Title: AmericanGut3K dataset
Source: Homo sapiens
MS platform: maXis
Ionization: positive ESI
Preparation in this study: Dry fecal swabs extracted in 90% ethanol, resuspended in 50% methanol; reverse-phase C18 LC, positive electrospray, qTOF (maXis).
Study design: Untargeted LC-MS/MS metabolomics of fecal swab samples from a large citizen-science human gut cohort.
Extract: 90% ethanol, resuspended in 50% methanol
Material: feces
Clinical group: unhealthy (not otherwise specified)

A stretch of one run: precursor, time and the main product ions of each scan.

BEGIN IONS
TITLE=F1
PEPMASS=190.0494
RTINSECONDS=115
121.968 15
127.083 10
132.962 12
134.960 13
144.045 58
149.952 13
162.054 71
165.985 15
186.792 12
190.051 100
END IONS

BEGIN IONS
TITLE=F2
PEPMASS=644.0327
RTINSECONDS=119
217.017 67
271.105 74
335.183 72
359.143 74
363.044 72
428.035 72
448.387 69
487.112 87
519.103 100
546.574 80
END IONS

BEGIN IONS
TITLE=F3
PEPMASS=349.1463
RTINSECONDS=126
132.071 10
172.828 10
192.946 12
248.057 13
290.105 10
320.996 12
332.148 12
345.859 12
347.161 23
349.143 100
END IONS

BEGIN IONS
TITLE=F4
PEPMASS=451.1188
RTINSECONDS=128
195.059 7
216.895 8
217.094 7
237.097 7
269.152 7
331.170 11
335.195 11
347.166 9
410.495 8
451.122 100
END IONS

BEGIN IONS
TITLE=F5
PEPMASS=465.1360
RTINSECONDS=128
140.003 11
148.852 14
151.036 10
170.051 12
232.052 11
253.037 10
306.146 13
385.145 21
392.118 10
465.136 100
END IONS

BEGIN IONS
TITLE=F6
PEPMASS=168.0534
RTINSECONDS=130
117.037 9
126.042 14
133.031 4
139.051 28
145.019 4
146.040 10
148.055 7
151.092 3
155.046 6
168.054 100
END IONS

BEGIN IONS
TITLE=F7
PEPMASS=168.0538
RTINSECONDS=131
117.039 6
126.043 11
133.031 3
139.051 23
145.014 2
146.043 6
148.057 4
155.043 2
163.028 4
168.054 100
END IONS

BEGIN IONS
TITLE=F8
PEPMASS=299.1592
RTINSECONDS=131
87.043 25
89.059 71
103.038 100
131.070 24
133.085 49
147.064 14
177.111 24
283.173 47
297.155 23
299.159 14
END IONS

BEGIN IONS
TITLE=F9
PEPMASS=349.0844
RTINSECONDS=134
159.031 6
177.038 4
203.056 6
221.068 16
239.073 5
247.084 5
291.082 6
303.130 5
332.110 5
349.083 100
END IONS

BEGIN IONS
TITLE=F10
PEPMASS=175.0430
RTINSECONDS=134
103.041 5
104.042 3
117.035 6
132.042 5
133.036 6
146.040 32
146.064 4
154.027 3
155.044 13
175.043 100
END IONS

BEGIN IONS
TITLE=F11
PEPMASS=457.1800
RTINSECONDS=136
158.120 16
191.003 8
215.141 8
230.113 11
331.169 14
367.115 10
411.142 12
439.156 22
440.171 9
457.180 100
END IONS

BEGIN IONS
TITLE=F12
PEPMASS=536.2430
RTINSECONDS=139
86.093 10
182.095 10
281.039 22
330.094 9
331.241 13
474.880 13
487.554 10
490.235 10
514.058 11
536.243 100
END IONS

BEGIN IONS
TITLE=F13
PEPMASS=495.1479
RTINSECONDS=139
97.067 5
123.054 3
239.088 3
247.025 4
265.755 3
362.056 4
375.202 10
396.198 3
493.079 3
495.148 100
END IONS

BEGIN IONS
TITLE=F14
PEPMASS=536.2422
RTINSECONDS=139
110.070 10
116.073 13
203.145 14
212.105 13
398.736 11
418.972 10
422.259 10
533.177 10
533.233 12
536.244 100
END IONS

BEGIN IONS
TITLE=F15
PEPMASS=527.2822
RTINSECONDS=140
121.065 7
150.055 7
159.029 8
213.118 11
231.129 7
234.159 6
408.233 8
456.523 8
513.979 7
527.282 100
END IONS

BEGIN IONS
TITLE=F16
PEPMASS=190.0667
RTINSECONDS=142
117.036 5
126.044 6
139.051 13
146.038 5
148.057 4
152.057 3
161.063 29
163.027 2
168.053 12
190.067 100
END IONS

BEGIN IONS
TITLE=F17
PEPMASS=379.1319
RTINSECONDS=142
319.136 19
320.141 3
377.141 100
379.131 36
END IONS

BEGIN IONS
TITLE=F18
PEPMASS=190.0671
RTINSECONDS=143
117.037 6
126.044 4
130.048 2
139.051 13
144.050 2
152.059 3
161.064 34
163.027 2
168.053 9
190.067 100
END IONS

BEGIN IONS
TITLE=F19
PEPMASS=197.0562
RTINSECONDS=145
117.037 3
124.028 2
126.043 3
137.036 5
139.051 10
146.041 20
155.045 7
159.046 10
168.054 51
197.056 100
END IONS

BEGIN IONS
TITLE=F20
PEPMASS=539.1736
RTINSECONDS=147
142.937 4
222.106 4
233.091 4
237.112 4
239.090 5
371.036 4
419.224 15
447.184 5
519.658 4
539.176 100
END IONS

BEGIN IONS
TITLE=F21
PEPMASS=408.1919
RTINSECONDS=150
349.183 59
350.185 11
408.192 100
END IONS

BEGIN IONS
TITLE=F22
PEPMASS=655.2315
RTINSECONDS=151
89.058 10
103.037 16
133.085 19
147.064 6
156.010 26
177.111 9
271.030 31
273.027 4
385.205 100
386.210 19
END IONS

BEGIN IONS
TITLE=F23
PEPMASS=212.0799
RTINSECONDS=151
126.043 4
139.050 13
145.017 6
146.040 4
151.102 3
152.058 5
161.064 33
183.077 39
190.065 4
212.080 100
END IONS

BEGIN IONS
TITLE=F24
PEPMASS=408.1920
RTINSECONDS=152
349.183 59
350.186 10
408.192 100
END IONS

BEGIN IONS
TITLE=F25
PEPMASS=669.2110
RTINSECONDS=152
103.038 19
156.010 46
191.088 4
235.119 5
271.031 100
272.032 15
273.030 8
353.180 14
399.186 51
400.188 7
END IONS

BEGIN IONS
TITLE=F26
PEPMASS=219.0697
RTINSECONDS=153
137.034 3
139.050 16
146.041 13
155.047 5
159.048 10
161.064 13
168.054 24
181.062 7
190.067 26
219.069 100
END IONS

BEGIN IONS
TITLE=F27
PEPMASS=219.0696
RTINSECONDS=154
139.051 8
146.040 11
155.046 5
159.048 7
161.063 12
163.029 3
168.054 30
181.061 8
190.066 30
219.070 100
END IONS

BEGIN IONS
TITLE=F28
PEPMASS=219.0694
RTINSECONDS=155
126.043 5
139.050 11
146.040 9
155.046 6
159.049 7
161.063 16
168.053 20
181.062 9
190.067 32
219.071 100
END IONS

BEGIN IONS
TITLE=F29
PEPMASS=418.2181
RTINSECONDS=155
103.038 100
147.064 20
191.091 23
235.117 20
305.156 13
353.180 35
363.162 85
399.186 65
400.192 13
416.212 40
END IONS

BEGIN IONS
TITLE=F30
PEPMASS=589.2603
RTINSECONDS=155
389.394 6
420.231 10
463.253 17
464.241 6
481.269 7
543.218 11
571.254 24
572.252 9
573.258 9
589.257 100
END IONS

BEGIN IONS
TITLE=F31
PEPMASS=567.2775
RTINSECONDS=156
89.058 13
109.004 27
133.083 13
153.030 19
285.104 12
399.117 11
437.237 20
481.262 16
549.289 11
567.280 100
END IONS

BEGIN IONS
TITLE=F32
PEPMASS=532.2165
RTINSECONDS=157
203.069 8
231.063 11
297.114 11
342.106 7
363.161 8
415.251 12
473.143 96
474.145 25
530.220 9
532.215 100
END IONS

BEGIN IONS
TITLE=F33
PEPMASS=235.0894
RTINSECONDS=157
138.034 50
139.053 42
146.039 42
147.038 51
161.066 43
183.078 64
205.014 53
205.092 71
233.064 34
235.091 100
END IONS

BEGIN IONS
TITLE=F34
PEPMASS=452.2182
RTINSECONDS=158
393.209 60
394.212 11
452.218 100
END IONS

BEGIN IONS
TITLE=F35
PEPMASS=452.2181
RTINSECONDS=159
393.209 59
394.213 11
452.218 100
END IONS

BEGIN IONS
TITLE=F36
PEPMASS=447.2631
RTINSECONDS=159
87.043 10
89.058 25
103.038 46
133.085 28
177.111 16
235.117 9
393.210 20
429.233 100
430.237 24
447.262 11
END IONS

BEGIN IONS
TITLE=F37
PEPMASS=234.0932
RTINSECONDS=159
139.050 12
145.017 5
146.039 7
152.059 7
161.065 17
174.072 5
183.078 22
205.091 24
207.052 6
234.092 100
END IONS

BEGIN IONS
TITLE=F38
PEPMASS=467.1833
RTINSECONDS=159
349.183 4
407.188 19
408.192 4
465.194 100
467.188 10
END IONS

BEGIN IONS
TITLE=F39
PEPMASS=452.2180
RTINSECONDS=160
393.209 58
394.212 11
452.218 100
END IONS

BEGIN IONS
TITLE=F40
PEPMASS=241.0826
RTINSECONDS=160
139.051 11
146.040 13
159.048 11
161.064 15
168.054 22
181.061 14
190.065 13
203.074 10
212.080 21
241.082 100
END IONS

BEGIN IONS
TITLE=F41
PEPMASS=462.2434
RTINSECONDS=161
103.038 100
147.064 21
191.090 20
235.117 23
349.184 20
397.207 29
407.188 77
443.211 56
444.215 14
460.239 53
END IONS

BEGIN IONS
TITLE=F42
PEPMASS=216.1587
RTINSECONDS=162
84.085 7
120.095 9
123.081 9
125.095 7
126.091 17
142.998 9
154.072 11
169.048 8
180.136 46
216.161 100
END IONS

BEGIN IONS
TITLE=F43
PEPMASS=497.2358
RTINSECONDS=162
193.013 2
269.079 2
293.070 2
307.081 3
337.093 2
439.122 7
452.128 3
494.249 2
495.248 7
497.236 100
END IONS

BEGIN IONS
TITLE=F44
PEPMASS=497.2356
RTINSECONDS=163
437.234 12
438.231 3
495.240 82
497.237 100
END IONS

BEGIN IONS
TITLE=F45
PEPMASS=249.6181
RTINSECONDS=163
139.051 16
145.015 27
161.064 34
163.028 12
183.076 18
189.043 33
205.090 34
207.054 25
227.103 100
233.069 60
END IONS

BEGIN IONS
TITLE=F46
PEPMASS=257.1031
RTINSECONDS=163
138.034 14
147.038 32
160.045 34
179.001 16
182.059 21
204.068 13
205.015 56
227.102 17
249.044 33
257.103 100
END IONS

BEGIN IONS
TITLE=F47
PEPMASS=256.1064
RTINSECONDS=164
139.051 13
159.047 7
161.064 14
183.079 16
189.042 5
205.091 16
227.103 9
233.071 6
234.096 6
256.107 100
END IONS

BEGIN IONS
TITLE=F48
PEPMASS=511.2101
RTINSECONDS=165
393.209 6
451.215 17
452.217 4
509.220 100
511.213 18
END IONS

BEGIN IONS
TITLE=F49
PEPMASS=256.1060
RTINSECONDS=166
159.035 4
161.064 13
183.080 5
195.088 4
205.088 14
207.052 4
227.108 6
234.094 5
247.045 4
256.106 100
END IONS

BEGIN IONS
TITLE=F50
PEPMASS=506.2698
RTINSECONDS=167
103.038 100
147.064 18
191.090 20
235.117 23
393.209 26
441.233 22
451.215 83
487.239 60
488.241 12
504.265 87
END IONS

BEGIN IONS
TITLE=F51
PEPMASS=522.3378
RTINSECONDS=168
89.059 48
133.085 52
177.111 23
221.138 7
265.165 4
503.307 100
504.309 24
505.312 5
520.333 87
522.338 6
END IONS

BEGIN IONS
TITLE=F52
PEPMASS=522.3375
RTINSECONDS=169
89.058 51
133.085 50
177.111 24
221.138 8
265.164 4
503.306 100
504.309 22
505.310 5
520.332 92
522.336 5
END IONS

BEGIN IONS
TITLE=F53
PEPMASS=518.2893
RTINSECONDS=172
87.043 20
89.058 61
103.038 100
133.084 83
147.064 17
177.111 41
191.091 20
221.136 17
235.116 21
518.286 21
END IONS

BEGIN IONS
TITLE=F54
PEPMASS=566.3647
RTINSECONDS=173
89.059 25
133.085 30
177.111 14
221.137 5
265.162 3
547.332 68
548.335 17
549.337 4
564.359 100
566.364 6
END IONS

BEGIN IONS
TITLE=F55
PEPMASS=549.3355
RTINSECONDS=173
87.043 12
89.058 86
103.038 60
133.085 100
177.111 55
221.138 20
437.234 13
495.241 38
531.265 35
547.332 89
END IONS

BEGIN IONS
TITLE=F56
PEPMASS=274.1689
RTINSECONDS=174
80.053 17
89.058 93
90.062 9
102.068 13
124.080 21
133.085 100
155.099 13
168.106 14
177.107 16
274.172 10
END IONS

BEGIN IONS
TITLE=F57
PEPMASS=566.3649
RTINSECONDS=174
89.058 28
133.085 29
177.111 14
221.137 5
547.332 63
548.336 17
549.336 3
564.359 100
566.365 6
END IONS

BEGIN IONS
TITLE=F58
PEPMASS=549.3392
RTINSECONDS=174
87.043 11
89.058 74
103.038 41
133.085 100
177.111 52
221.137 18
265.164 12
495.241 23
531.264 22
547.333 100
END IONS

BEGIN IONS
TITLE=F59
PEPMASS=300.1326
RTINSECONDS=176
146.041 6
159.050 11
168.052 7
174.072 5
205.089 10
218.099 5
227.103 7
233.069 8
249.116 5
300.132 100
END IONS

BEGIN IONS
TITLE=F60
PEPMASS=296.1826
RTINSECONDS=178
80.053 24
89.059 96
102.066 28
124.079 23
133.085 100
146.092 9
155.098 11
168.108 6
177.111 31
221.135 9
END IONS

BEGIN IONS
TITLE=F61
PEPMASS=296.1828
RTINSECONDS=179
80.054 22
89.059 100
90.061 8
102.067 22
124.079 16
133.085 84
146.094 9
155.099 26
168.108 9
177.112 28
END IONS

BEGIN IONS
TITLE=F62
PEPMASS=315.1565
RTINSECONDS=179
89.058 5
183.077 4
189.041 4
207.053 5
218.100 4
233.068 10
271.126 6
277.093 9
293.144 12
315.156 100
END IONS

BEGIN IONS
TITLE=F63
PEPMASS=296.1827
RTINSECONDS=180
80.054 19
89.059 100
90.061 8
102.067 27
124.080 29
133.084 83
146.094 13
155.099 20
177.109 29
178.113 6
END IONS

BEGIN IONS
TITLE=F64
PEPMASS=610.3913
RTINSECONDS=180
87.043 4
89.058 35
133.085 35
177.111 14
221.137 4
591.359 45
592.361 14
593.364 4
608.385 100
610.390 7
END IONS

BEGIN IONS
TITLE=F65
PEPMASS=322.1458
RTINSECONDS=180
146.039 10
159.047 12
168.053 12
181.062 13
203.071 9
205.089 10
227.105 7
233.068 8
240.113 7
322.147 100
END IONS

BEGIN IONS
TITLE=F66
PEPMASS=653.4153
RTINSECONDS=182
87.042 10
89.059 87
131.070 6
133.085 93
177.111 36
221.139 8
635.385 100
636.390 32
637.390 7
653.414 99
END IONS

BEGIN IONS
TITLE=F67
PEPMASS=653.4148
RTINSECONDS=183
87.043 9
89.059 95
131.069 7
133.085 98
134.087 7
177.111 35
221.136 9
635.385 95
636.389 30
653.415 100
END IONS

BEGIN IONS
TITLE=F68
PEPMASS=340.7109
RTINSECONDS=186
80.053 17
87.042 8
89.058 100
102.067 24
124.080 20
133.085 90
146.094 12
155.098 27
177.111 35
221.139 8
END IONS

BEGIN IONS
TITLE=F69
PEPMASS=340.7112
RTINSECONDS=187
80.054 15
87.042 7
89.058 100
102.066 21
124.079 18
133.085 83
146.092 13
155.098 27
177.112 40
221.137 8
END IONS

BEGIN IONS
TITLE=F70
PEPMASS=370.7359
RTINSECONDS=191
89.058 100
103.038 24
124.079 17
133.085 93
144.076 13
155.099 18
177.112 53
199.126 18
221.137 23
362.226 13
END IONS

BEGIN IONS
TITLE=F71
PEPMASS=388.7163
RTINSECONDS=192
89.059 100
103.037 93
133.085 53
144.077 29
151.067 27
166.090 31
173.079 30
177.110 30
188.103 35
221.138 24
END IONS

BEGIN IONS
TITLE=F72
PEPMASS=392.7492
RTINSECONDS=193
87.043 14
89.058 91
103.037 34
133.085 100
155.097 18
177.111 56
199.122 16
221.138 25
384.235 14
391.194 25
END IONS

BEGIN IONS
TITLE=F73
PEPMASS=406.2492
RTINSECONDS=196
80.052 21
87.043 15
89.058 96
102.067 32
124.079 19
133.085 100
155.099 35
177.111 54
199.124 13
221.138 22
END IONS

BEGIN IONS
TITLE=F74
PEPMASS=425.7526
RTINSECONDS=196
89.058 100
133.085 81
144.076 38
166.090 48
177.111 50
188.103 32
210.115 39
232.129 28
417.240 89
417.741 24
END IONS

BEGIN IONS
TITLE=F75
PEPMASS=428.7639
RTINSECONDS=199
80.053 14
87.043 14
89.059 100
103.037 21
124.080 15
133.085 83
155.099 23
177.112 52
199.124 21
221.139 26
END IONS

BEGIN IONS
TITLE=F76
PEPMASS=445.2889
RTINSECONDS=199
89.059 100
133.084 100
177.112 40
210.118 35
232.130 29
428.265 31
436.777 33
439.255 30
442.716 81
443.238 59
END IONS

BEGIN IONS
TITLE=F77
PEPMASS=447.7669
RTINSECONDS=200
89.058 100
133.085 84
144.076 25
166.089 27
177.112 37
188.103 29
210.116 29
221.140 21
428.263 20
439.252 73
END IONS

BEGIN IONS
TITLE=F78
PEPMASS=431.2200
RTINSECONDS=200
87.043 24
89.058 100
103.037 88
103.073 14
133.084 58
147.063 18
173.078 31
177.112 22
195.093 23
217.108 19
END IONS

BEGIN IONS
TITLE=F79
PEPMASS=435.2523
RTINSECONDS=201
87.043 33
89.059 100
102.067 30
103.037 79
133.084 88
155.099 32
177.111 64
199.124 31
221.138 37
428.260 23
END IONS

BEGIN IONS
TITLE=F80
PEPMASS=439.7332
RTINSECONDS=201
87.041 31
89.058 100
103.038 91
133.085 72
166.088 27
177.112 43
188.103 33
195.092 50
217.107 24
239.122 24
END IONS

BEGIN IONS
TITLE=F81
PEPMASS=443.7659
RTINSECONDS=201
89.058 34
103.038 42
133.085 41
147.064 13
155.099 12
175.092 12
177.111 30
221.135 22
265.162 15
442.211 100
END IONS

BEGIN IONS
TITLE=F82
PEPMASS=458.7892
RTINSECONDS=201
89.058 85
133.085 100
144.076 16
166.090 30
177.111 57
188.102 26
199.125 17
210.117 15
221.139 27
457.234 63
END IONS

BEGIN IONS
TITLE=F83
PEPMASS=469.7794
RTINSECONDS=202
89.059 88
133.085 100
144.078 27
166.088 29
177.111 49
188.102 29
210.117 25
232.130 31
461.268 46
461.768 26
END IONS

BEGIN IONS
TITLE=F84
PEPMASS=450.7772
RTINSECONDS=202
80.054 11
89.058 85
102.066 21
103.037 14
124.079 14
133.084 100
155.098 28
177.111 59
199.127 21
221.138 28
END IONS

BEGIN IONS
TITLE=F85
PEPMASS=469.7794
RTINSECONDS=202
89.058 100
133.085 93
166.089 28
177.111 33
188.103 32
210.114 28
254.141 35
458.789 27
461.269 61
469.780 26
END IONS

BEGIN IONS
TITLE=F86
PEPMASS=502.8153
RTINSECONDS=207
89.059 100
133.085 95
144.076 18
155.097 19
166.089 27
177.111 68
188.103 20
221.137 37
232.128 15
501.260 70
END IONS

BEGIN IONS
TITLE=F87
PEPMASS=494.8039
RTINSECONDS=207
80.055 20
89.058 90
102.066 12
124.080 15
133.085 100
155.098 29
177.112 64
199.125 34
221.139 25
265.163 15
END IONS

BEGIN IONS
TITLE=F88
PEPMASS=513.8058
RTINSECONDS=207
89.059 85
133.085 100
177.110 55
188.103 28
221.135 25
232.129 28
254.142 19
505.293 42
505.795 33
513.803 32
END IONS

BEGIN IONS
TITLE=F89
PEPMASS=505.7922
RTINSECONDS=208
87.041 16
89.059 100
103.037 24
133.085 84
144.074 18
166.091 23
177.109 41
188.106 18
210.117 14
221.137 19
END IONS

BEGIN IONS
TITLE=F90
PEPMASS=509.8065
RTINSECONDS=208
89.058 48
103.037 91
133.084 91
144.075 50
147.064 28
166.087 25
177.110 65
221.137 29
265.163 27
508.252 100
END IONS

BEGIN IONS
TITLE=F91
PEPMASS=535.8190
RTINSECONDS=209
89.059 100
133.085 85
144.077 28
166.090 28
177.111 48
232.128 41
524.826 31
527.303 64
527.808 35
535.813 68
END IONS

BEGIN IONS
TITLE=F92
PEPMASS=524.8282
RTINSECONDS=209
89.058 71
133.085 100
144.076 13
166.090 14
177.111 68
188.102 20
199.126 19
210.117 19
221.136 23
523.274 60
END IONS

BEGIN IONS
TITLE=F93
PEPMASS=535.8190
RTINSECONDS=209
89.058 89
133.084 100
177.109 42
210.116 24
221.135 32
232.127 25
525.327 26
527.305 59
527.809 21
535.817 50
END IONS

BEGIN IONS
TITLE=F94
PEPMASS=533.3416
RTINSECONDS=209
89.058 100
133.084 69
177.110 40
188.103 46
221.136 32
524.828 33
525.330 43
527.305 59
531.287 50
531.794 75
END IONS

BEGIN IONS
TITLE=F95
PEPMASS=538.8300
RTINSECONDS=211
87.044 20
89.058 100
102.066 14
133.085 86
155.099 22
177.112 76
199.124 20
221.138 42
243.152 15
265.163 12
END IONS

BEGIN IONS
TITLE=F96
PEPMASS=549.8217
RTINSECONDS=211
89.058 94
133.085 100
144.077 25
166.088 20
175.091 11
177.110 83
188.103 32
210.116 25
221.138 40
232.130 28
END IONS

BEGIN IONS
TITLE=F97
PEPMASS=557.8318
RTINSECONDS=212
89.058 89
133.085 100
177.110 51
210.114 25
232.130 29
254.143 26
546.843 24
549.320 86
549.819 66
557.828 89
END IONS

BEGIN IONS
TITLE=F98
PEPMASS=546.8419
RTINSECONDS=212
87.045 19
89.058 85
133.085 100
155.100 15
166.088 12
177.111 60
199.125 19
221.137 40
538.340 11
545.287 40
END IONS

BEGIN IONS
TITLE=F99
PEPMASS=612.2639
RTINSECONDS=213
84.887 5
201.104 6
243.090 6
407.192 11
465.194 35
467.233 6
468.250 6
554.250 6
610.362 7
612.259 100
END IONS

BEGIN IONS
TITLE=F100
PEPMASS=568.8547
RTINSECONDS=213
89.058 100
133.085 72
155.099 18
166.090 20
177.112 41
188.102 20
199.125 16
221.137 17
567.301 48
568.850 16
END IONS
